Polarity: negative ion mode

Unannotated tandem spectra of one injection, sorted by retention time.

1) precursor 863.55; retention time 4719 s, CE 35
strong (>30%): 815.86 803.28 593.17 843.26 532.96
medium (5-30%): 687.81 846.51 788.62 725.85 818.48 790.64 535.12 816.62 611.24 793.40 850.20 844.09 831.44 538.30 821.96 845.25 749.52 847.20 603.40 761.31 849.44 557.49 622.86 861.41 848.12

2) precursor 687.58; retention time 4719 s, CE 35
strong (>30%): 641.54

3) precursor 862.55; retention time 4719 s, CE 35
strong (>30%): 815.41
medium (5-30%): 726.00 842.46 860.42 844.39 826.78 817.16 724.31 794.68 843.53 824.41 785.63 591.01 805.92 544.97 847.38 424.94 641.16 818.30 656.90 846.49 816.22 726.92 609.13 708.63 774.21 400.31 839.99 357.12 823.50 790.28 761.22 353.34 526.22 549.70 825.36

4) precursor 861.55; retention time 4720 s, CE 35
strong (>30%): 816.33 814.28 792.82 791.73 815.42 825.33 813.19 845.34 758.20 827.20
medium (5-30%): 817.67 584.19 841.28 859.73 729.69 762.60 844.50 824.38 624.28 843.53 578.92 805.56 793.56 405.19 724.29 806.81 396.91 712.94 521.57 826.23 580.92 743.88 804.56 861.37 858.39 398.14

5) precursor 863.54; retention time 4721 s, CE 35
strong (>30%): 816.48 815.15 847.42 726.88 844.57 843.57 825.28
medium (5-30%): 725.76 845.61 818.38 710.48 727.57 642.21 846.32 593.71 764.48 776.15 481.37 610.39 775.38 579.36 769.69 736.77 607.30 453.99 416.28 793.35 582.26 594.62 799.06 653.13 638.01 620.84 829.61 732.51 797.52

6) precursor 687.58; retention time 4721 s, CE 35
strong (>30%): 641.59
weak (<5%): 642.49

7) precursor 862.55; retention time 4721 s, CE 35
strong (>30%): 815.68 725.69 793.62 816.51 848.70
medium (5-30%): 827.67 860.38 640.71 805.70 726.72 847.43 824.40 775.20 747.13 843.64 532.43 778.72 794.26 642.70 840.14 547.96 783.37 844.61 800.48 355.31 671.28 829.49 826.22 756.00 803.17 846.15 537.04 564.18 608.21 591.12 776.16

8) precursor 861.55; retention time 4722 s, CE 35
strong (>30%): 859.58 816.58 845.66 815.39 731.38 844.54 782.15 725.18 841.41 814.14 846.32 793.17 792.40 842.18 805.76 355.11 472.22 825.68 791.19 824.26 579.81
medium (5-30%): 583.28 621.06 812.79 779.55 790.49 826.62 804.78 773.23 776.47 609.74 525.34 799.54 713.44 716.65 581.44

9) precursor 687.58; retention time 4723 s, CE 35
strong (>30%): 641.49

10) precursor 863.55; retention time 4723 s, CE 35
strong (>30%): 817.46 848.87 815.57 845.29 861.45 551.76 844.28 747.27 794.31 830.66 725.63 843.48 801.52 767.19
medium (5-30%): 393.78 533.11 607.43 621.92 593.97 400.99 846.51 722.85 302.26 346.67 816.54 777.55 494.06 610.48 464.93 579.46 584.38 477.09 847.14

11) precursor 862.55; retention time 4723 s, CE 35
strong (>30%): 815.36 816.53 847.32 817.46 845.55
medium (5-30%): 793.65 725.80 818.40 781.33 860.31 846.63 814.44 844.60 761.55 842.35 589.84 769.89 662.28 521.38 726.51 765.50 763.05 791.87 797.68 843.06 679.46 792.53 731.08 755.14 584.23 585.39 776.72 640.63 399.11 608.02 709.14

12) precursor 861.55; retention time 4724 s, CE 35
strong (>30%): 843.38 814.94 813.64 845.58 844.21 800.54 841.51 724.52 824.60 725.73
medium (5-30%): 397.16 817.28 684.71 582.46 607.63 731.69 454.44 747.41 723.43 326.09 506.02 815.78 393.03 827.55 816.43 802.96 735.53 462.33 791.85 761.65 777.19 461.36 708.61 342.05 794.17 662.47

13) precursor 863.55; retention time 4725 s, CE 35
strong (>30%): 793.65 846.86 815.61 786.12 845.62 599.43 640.94 549.01 689.44 821.16 799.81 535.00 773.82
medium (5-30%): 817.95 727.40 848.36 677.47 843.70 823.39 766.43 370.01 849.31 422.91 847.47 801.45 800.60 690.98 680.57 794.48 379.76

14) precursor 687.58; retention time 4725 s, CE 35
strong (>30%): 641.48

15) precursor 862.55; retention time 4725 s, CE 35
strong (>30%): 815.32 842.58 793.57 817.20 792.69 591.25
medium (5-30%): 725.79 805.88 783.28 825.40 812.38 804.42 704.72 833.35 847.20 794.32 606.71 797.40 802.77 844.46 553.25 580.24 785.34 816.07 764.39 774.02 537.51 743.34 781.34 641.83 280.22 571.73 503.93 415.29 577.32 343.09

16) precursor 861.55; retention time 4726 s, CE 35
strong (>30%): 791.28 814.42 805.56 581.45 841.04 815.50 813.31 860.05 844.40 725.94 824.26 843.47 582.24 792.73 704.72 846.04
medium (5-30%): 800.27 797.15 842.05 609.39 846.67 812.26 605.03 706.55 335.12 761.57 529.18 787.39 648.56 579.32 775.43 420.12 551.31 804.60 789.35 731.22

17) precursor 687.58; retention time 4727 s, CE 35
strong (>30%): 641.54

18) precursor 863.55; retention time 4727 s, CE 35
strong (>30%): 815.98 793.78 843.38
medium (5-30%): 380.25 817.31 844.90 825.66 726.19 705.74 598.75 847.07 606.51 531.68 518.39 795.19 593.41 731.85 708.92 297.54 814.55 727.28 819.25 691.50 863.47 568.98 602.47 783.26 591.13 637.60 849.77 818.63 621.80 523.38 742.68
weak (<5%): 644.26 693.59

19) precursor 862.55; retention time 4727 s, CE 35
strong (>30%): 815.37 842.51 825.54 816.28 844.70 861.02 829.31 725.68
medium (5-30%): 792.40 773.87 726.84 793.40 807.25 831.54 400.74 823.68 361.94 845.51 801.24 819.88 821.26 846.46 719.46 350.74 780.55 399.88 818.17 598.06 589.79 767.30 817.47 707.55 824.40 795.19 345.04 607.25

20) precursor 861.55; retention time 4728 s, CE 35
strong (>30%): 815.38 816.16 843.61 793.61 799.60 842.52 619.95 769.74 805.52 776.22 841.58
medium (5-30%): 398.23 791.96 607.58 604.91 584.09 622.30 578.46 824.30 346.08 782.45 344.17 606.80 531.29 724.85 859.53 580.63 581.36 449.56 846.51 758.48 378.80 680.33 813.44 670.95 755.26

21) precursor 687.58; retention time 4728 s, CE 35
strong (>30%): 641.53

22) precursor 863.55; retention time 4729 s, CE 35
strong (>30%): 845.17 816.66 793.33 794.59 817.49 861.25 725.84 815.75 727.16 625.35 641.31 609.06 843.46 622.14
medium (5-30%): 380.24 829.69 598.30 825.33 809.44 497.19 842.86 484.09 818.87 846.51 775.08 844.20 688.13 734.29 765.53 302.18 411.92 550.56 534.32 769.25 726.50 762.62

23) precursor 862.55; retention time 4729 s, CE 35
strong (>30%): 815.52 818.74 605.23 621.55 792.32 843.42 808.75 396.25 343.82 778.62 756.46 725.64 609.35 818.04 848.60 845.20 579.93 847.76 829.53 633.27 846.01 602.14 398.03 610.82 623.16 550.65 774.35
medium (5-30%): 679.60 797.44 826.39 705.29 505.49 823.36 806.97 525.42 498.35

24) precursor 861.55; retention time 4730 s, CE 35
strong (>30%): 793.49 843.61 842.59 799.87 841.46 815.58 397.85 796.44 859.67 706.78 335.41 767.65 747.80 607.16 639.95 845.10 847.04 846.26 580.43
medium (5-30%): 813.62 577.31 817.57 821.30 840.70 814.46 534.47 765.40 446.79 391.02 579.22 342.99 770.82 551.22 791.27 633.51 281.15

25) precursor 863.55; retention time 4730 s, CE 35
strong (>30%): 845.24 815.25 817.04 816.08 795.42 725.30 793.17 825.01 737.29 843.93 779.12 383.90
medium (5-30%): 811.07 794.27 663.90 846.60 800.47 819.56 595.31 739.33 706.96 673.45 727.30 818.53 801.69 802.41 861.39 763.19 531.24 826.69 730.61 748.77 380.07 781.38 581.30 640.63

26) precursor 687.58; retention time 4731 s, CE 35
strong (>30%): 641.51
weak (<5%): 642.51

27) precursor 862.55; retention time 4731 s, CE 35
strong (>30%): 815.45 725.60 794.22 843.40 844.51 817.20
medium (5-30%): 800.31 793.30 845.59 847.20 790.42 860.45 842.68 816.20 641.26 335.51 571.94 679.94 558.18 592.93 818.17 824.78 814.37 747.03 808.55 726.35 607.92 796.51 660.28 401.99 638.61 819.79 381.14 287.18 797.35 763.24

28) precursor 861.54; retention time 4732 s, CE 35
strong (>30%): 815.15 816.08 724.24 792.40 816.83 784.93 579.38 806.11 725.28 609.10 842.07 640.32 842.91 593.24
medium (5-30%): 618.20 808.57 713.62 840.97 813.41 625.96 804.34 635.53 844.56 824.40 852.32 605.45 801.58 845.27 254.79 591.97 620.12 706.27 549.12 770.34 846.55 581.70

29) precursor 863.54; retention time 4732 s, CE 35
strong (>30%): 815.45 816.38 842.75 726.97 795.02 843.49 845.17 793.96 506.75
medium (5-30%): 846.31 847.90 607.25 549.24 637.20 701.04 818.66 626.19 379.91 770.46 593.62 621.18 642.47 611.32 621.98 817.23 781.40 805.44 801.66 592.93 535.05 478.30 473.33 531.41 823.44 608.94 532.30

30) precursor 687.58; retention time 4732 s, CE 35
strong (>30%): 641.48
weak (<5%): 642.35

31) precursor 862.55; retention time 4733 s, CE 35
strong (>30%): 815.44 842.59 824.47 845.11 860.28 843.49 816.88 814.00 725.15 552.38 809.59
medium (5-30%): 584.92 608.17 801.32 618.97 791.74 846.21 335.22 677.03 793.49 593.30 817.51 766.44 773.29 725.96 747.66 530.21 610.69 787.12 710.55 581.28 825.60 529.10 380.11 492.55 531.11

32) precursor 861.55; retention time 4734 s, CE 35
strong (>30%): 791.67 859.66 793.46 816.21 814.18 792.51 844.81 843.54 813.16 581.34 846.62 805.78 818.35 724.05 841.93 800.35 756.26 577.14 815.37 845.56
medium (5-30%): 343.11 841.03 591.21 551.99 580.21 605.31 822.65 617.70 774.76 725.29 804.55 607.22 579.26 821.68 842.55 831.53

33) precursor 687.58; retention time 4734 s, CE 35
strong (>30%): 641.47

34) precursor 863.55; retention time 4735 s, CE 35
strong (>30%): 815.33 845.29 818.45 847.86 861.28 720.66 813.78 747.07 777.26 843.38 810.57
medium (5-30%): 609.89 802.52 625.12 817.33 396.86 591.19 848.60 726.71 581.47 662.95 807.47 863.63 402.49 705.61 607.09 825.51 833.48 309.71 844.12 602.36 692.23 674.32 621.98 460.59 773.14

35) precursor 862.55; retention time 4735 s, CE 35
strong (>30%): 814.76 815.76 818.19 843.61
medium (5-30%): 726.22 860.42 846.69 793.69 776.62 623.65 845.68 637.24 829.51 687.63 794.79 827.25 844.78 602.57 730.97 764.84 816.52 825.31 635.42 848.57 302.10 675.52 859.44 774.22 401.86 812.83 733.58 746.95 724.52 605.30 505.19 791.95

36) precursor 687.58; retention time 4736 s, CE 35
strong (>30%): 641.54

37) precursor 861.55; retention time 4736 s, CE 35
strong (>30%): 815.77 814.26 793.31 813.29 843.03 815.16 791.54 824.59 706.31 844.36 713.22 771.41 861.43 841.76 731.27
medium (5-30%): 792.52 859.44 765.42 845.51 606.98 794.00 847.64 480.57 725.05 534.38 711.99 658.07 817.75 639.15 705.31 811.24 622.89 785.40 579.33 725.92 801.44

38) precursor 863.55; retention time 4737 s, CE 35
strong (>30%): 815.61 844.15 816.68 621.41
medium (5-30%): 819.78 599.15 773.44 658.70 622.18 846.30 535.02 793.95 847.69 635.12 829.21 691.38 795.12 842.90 523.27 732.38 809.40 834.31 805.34 807.21 606.02 793.35 648.91 814.45 521.55 801.96 845.68 710.54 844.84 596.81 769.75 591.38

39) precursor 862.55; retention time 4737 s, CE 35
strong (>30%): 815.36 845.34 792.28 847.40 842.81 843.61 846.33 860.66 824.64 825.36
medium (5-30%): 797.61 782.32 817.38 663.43 840.93 725.41 816.37 422.77 805.18 619.83 581.38 616.25 379.08 794.60 582.26 638.47 675.50 621.15 827.56 748.28 584.94 849.07 793.75 596.93 775.48 726.32

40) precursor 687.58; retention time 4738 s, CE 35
strong (>30%): 641.55
